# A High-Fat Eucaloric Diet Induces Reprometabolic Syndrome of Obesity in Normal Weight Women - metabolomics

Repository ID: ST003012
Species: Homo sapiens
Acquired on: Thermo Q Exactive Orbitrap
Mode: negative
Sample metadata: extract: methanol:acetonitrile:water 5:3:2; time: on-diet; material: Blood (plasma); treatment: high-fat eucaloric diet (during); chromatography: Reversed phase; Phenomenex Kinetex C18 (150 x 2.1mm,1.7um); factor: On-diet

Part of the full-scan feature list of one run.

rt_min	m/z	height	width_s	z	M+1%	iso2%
0.61	260.999	8.8e4	1	-	-	-
0.61	331.995	8.2e4	10	-	-	-
0.61	84.989	6.8e4	2	-	-	-
0.61	179.034	6.1e4	1	-	-	-
0.61	630.992	4.5e4	1	-	-	-
0.61	287.994	3.3e4	2	-	-	-
0.61	156.066	3.0e4	3	-	-	-
0.62	150.022	4.2e5	2	-	-	-
0.62	383.967	1.2e5	3	-	-	-
0.62	244.998	7.6e4	2	-	-	-
0.62	161.893	6.8e4	49	-	-	-
0.62	154.946	3.8e4	2	-	-	-
0.62	76.969	1.4e5	3	-	-	-
0.63	203.020	4.4e5	2	-	-	-
0.63	121.028	4.0e5	2	-	-	-
0.63	167.043	3.8e5	2	-	-	-
0.63	243.039	2.2e5	2	-	-	-
0.63	162.893	1.8e5	53	-	-	-
0.63	411.004	1.7e5	1	-	-	-
0.63	205.017	1.3e5	2	-	-	-
0.63	181.965	1.2e5	1	-	-	-
0.63	249.021	1.0e5	2	-	-	-
0.63	181.038	9.5e4	2	-	-	-
0.63	274.141	7.9e4	3	-	-	-
0.63	230.992	4.7e4	3	-	-	-
0.63	189.003	3.5e4	2	-	-	-
0.63	418.043	2.9e4	2	-	-	-
0.63	146.058	2.8e5	2	-	-	-
0.63	292.059	1.8e5	1	-	-	-
0.63	213.049	1.1e5	2	-	-	-
0.63	330.087	9.7e4	2	-	-	-
0.63	79.956	9.6e4	2	-	-	-
0.64	85.028	4.1e5	1	-	-	-
0.64	313.113	3.7e5	2	-	-	-
0.64	120.011	1.3e5	2	-	-	-
0.64	265.021	9.7e4	2	-	-	-
0.64	85.064	5.9e4	3	-	-	-
0.64	186.038	5.5e4	2	-	-	-
0.64	395.096	4.9e4	2	-	-	-
0.64	272.066	3.4e4	1	-	-	-
0.64	282.083	3.3e4	2	-	-	-
0.64	253.057	3.0e4	1	-	-	-
0.65	159.029	4.5e5	2	-	-	-
0.65	130.050	4.3e5	2	-	-	-
0.65	117.018	4.1e5	2	-	-	-
0.65	175.024	3.8e5	2	-	-	-
0.65	213.017	3.4e5	2	-	-	-
0.65	323.110	3.4e5	2	-	-	-
0.65	125.023	3.3e5	2	-	-	-
0.65	223.046	3.2e5	2	-	-	-
0.65	95.012	3.1e5	2	-	-	-
0.65	193.035	2.5e5	2	-	-	-
0.65	357.104	2.1e5	2	-	-	-
0.65	299.098	2.0e5	2	-	-	-
0.65	247.023	1.8e5	2	-	-	-
0.65	310.115	1.7e5	1	-	-	-
0.65	237.061	1.7e5	2	-	-	-
0.65	304.000	1.7e5	8	-	-	-
0.65	141.018	1.6e5	2	-	-	-
0.65	99.007	1.4e5	2	-	-	-
0.65	241.999	1.2e5	8	-	-	-
0.65	300.076	1.2e5	1	-	-	-
0.65	347.107	1.1e5	3	-	-	-
0.65	285.002	1.0e5	9	-	-	-
0.65	144.065	1.0e5	3	-	-	-
0.65	254.044	9.4e4	1	-	-	-
0.65	271.068	9.2e4	2	-	-	-
0.65	226.057	8.6e4	2	-	-	-
0.65	461.085	8.5e4	1	-	-	-
0.65	116.045	8.2e4	2	-	-	-
0.65	218.067	8.2e4	2	-	-	-
0.65	344.075	8.2e4	2	-	-	-
0.65	222.062	8.1e4	2	-	-	-
0.65	99.044	7.2e4	2	-	-	-
0.65	355.137	7.0e4	2	-	-	-
0.65	424.032	6.9e4	1	-	-	-
0.65	275.018	6.9e4	1	-	-	-
0.65	97.028	6.9e4	3	-	-	-
0.65	488.035	6.7e4	2	-	-	-
0.65	144.029	6.0e4	3	-	-	-
0.65	296.099	5.7e4	2	-	-	-
0.65	296.992	5.5e4	2	-	-	-
0.65	168.066	5.4e4	2	-	-	-
0.65	321.081	5.1e4	3	-	-	-
0.65	107.034	4.8e4	2	-	-	-
0.65	193.023	4.5e4	3	-	-	-
0.65	156.027	4.3e4	2	-	-	-
0.65	255.072	4.0e4	2	-	-	-
0.65	242.052	3.9e4	2	-	-	-
0.65	168.040	3.0e4	3	-	-	-
0.65	137.046	2.4e4	2	-	-	-
0.65	282.120	2.2e5	1	-	-	-
0.65	307.115	1.8e5	2	-	-	-
0.65	358.115	1.6e5	1	-	-	-
0.65	381.102	7.9e4	3	-	-	-
0.65	181.991	7.2e4	1	-	-	-
0.65	217.047	5.5e4	2	-	-	-
0.65	341.109	5.0e4	2	-	-	-
0.65	261.979	4.7e4	3	-	-	-
0.65	170.043	4.0e4	2	-	-	-
